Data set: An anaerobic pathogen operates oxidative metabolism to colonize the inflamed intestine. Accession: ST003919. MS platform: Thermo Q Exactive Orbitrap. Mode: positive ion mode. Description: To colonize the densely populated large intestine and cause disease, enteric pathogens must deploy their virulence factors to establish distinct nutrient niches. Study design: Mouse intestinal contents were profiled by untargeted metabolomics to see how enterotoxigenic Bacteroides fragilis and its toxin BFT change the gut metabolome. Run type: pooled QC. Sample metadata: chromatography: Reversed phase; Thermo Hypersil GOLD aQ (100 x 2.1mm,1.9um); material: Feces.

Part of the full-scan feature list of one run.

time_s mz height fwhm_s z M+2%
105 361.1716 4.2e5 6 - -
105 287.1240 3.9e5 6 - -
105 432.2816 3.8e5 6 - -
106 229.1185 2.5e6 6 1 -
106 127.0503 2.2e6 4 - -
106 359.2652 1.9e6 6 - -
106 415.1824 1.3e6 4 - -
106 200.1031 1.3e6 6 - -
106 288.2030 1.2e6 6 - -
106 620.2033 9.2e5 6 - -
106 625.1588 7.2e5 6 - -
106 225.1235 5.4e5 12 - -
106 129.1023 4.2e5 6 - -
107 233.1136 1.4e6 6 - -
107 190.1075 1.3e6 6 - -
107 303.1663 1.1e6 7 1 -
107 253.0820 1.1e6 6 - -
107 86.0605 1.0e6 9 - -
107 223.6343 9.4e5 6 - -
107 284.1242 8.7e5 6 - -
107 446.2606 8.4e5 6 - -
107 276.1442 7.8e5 6 - -
107 140.0343 7.8e5 6 - -
107 153.0408 7.8e5 4 - -
107 384.1879 3.9e5 6 - -
109 294.1547 2.0e6 11 1 -
109 260.1606 1.2e6 10 - -
109 388.1350 9.9e5 6 - -
109 244.2021 7.6e5 4 - -
109 465.2742 7.2e5 6 - -
109 203.1028 5.0e5 8 - -
109 292.1506 4.0e5 6 - -
109 256.1292 3.8e5 4 - -
109 313.1393 3.4e5 8 - -
110 283.1400 2.6e6 5 - -
110 342.1659 1.7e6 5 - -
110 217.1549 1.4e6 6 - -
110 169.0609 1.3e6 5 - -
110 362.1555 1.1e6 7 1 -
110 475.2875 8.9e5 5 - -
110 238.1474 8.3e5 4 - -
110 402.2711 6.0e5 5 - -
110 201.6393 5.4e5 4 - -
110 220.1180 4.4e5 7 - -
110 318.1661 4.3e5 7 - -
111 272.2024 2.6e6 5 2 -
111 207.0799 1.7e6 4 - -
111 188.0918 1.3e6 5 - -
111 294.2176 9.3e5 5 - -
111 376.1714 8.1e5 5 - -
111 517.2254 7.2e5 5 - -
111 296.1605 7.0e5 7 - -
111 381.2129 6.9e5 5 - -
111 389.1670 4.9e5 10 - -
111 328.1502 4.7e5 7 - -
111 254.1862 4.5e5 5 - -
111 380.6953 4.3e5 7 - -
111 191.1104 4.1e5 5 - -
111 270.1448 3.8e5 13 - -
111 170.0812 3.4e5 5 - -
111 273.1555 3.4e5 5 - -
111 204.0868 3.2e5 7 - -
113 265.1946 1.7e6 5 2 -
113 133.0992 1.4e6 5 - -
113 304.1501 6.7e5 7 - -
113 177.1323 6.7e5 5 - -
113 271.1288 6.0e5 8 - -
113 281.1494 5.2e5 7 - -
113 81.5211 5.0e5 221 - -
113 348.1765 4.0e5 13 - -
113 131.7184 3.9e5 5 - -
113 331.2338 3.6e5 5 - -
113 341.1818 3.5e5 7 - -
114 228.0502 2.4e6 6 - -
114 472.2822 2.4e6 6 2 -
114 194.1395 1.2e6 4 2 -
114 221.0956 1.2e6 4 - -
114 387.2713 8.3e5 4 - -
114 345.1805 8.0e5 7 - -
114 259.0926 7.5e5 6 - -
114 127.0502 7.4e5 7 - -
114 636.1991 3.1e5 8 - -
116 410.1669 2.0e6 6 - -
116 273.1444 1.3e6 6 - -
116 159.1493 1.1e6 8 - -
116 154.0500 9.1e5 4 - -
116 186.0762 9.0e5 10 - -
116 166.0724 5.6e5 4 - -
116 333.1766 5.2e5 6 - -
117 442.1934 5.6e5 20 - -
117 398.1553 5.3e5 6 - -
117 246.0601 4.4e5 6 - -
117 183.1130 4.1e5 4 - -
117 225.0750 3.7e5 4 - -
119 168.1232 2.0e6 4 - -
119 150.0551 1.3e6 4 - -
119 173.0785 9.6e5 4 - -
119 288.2030 9.5e5 7 - -
119 285.1558 8.7e5 6 - -
119 347.1924 8.4e5 6 - -
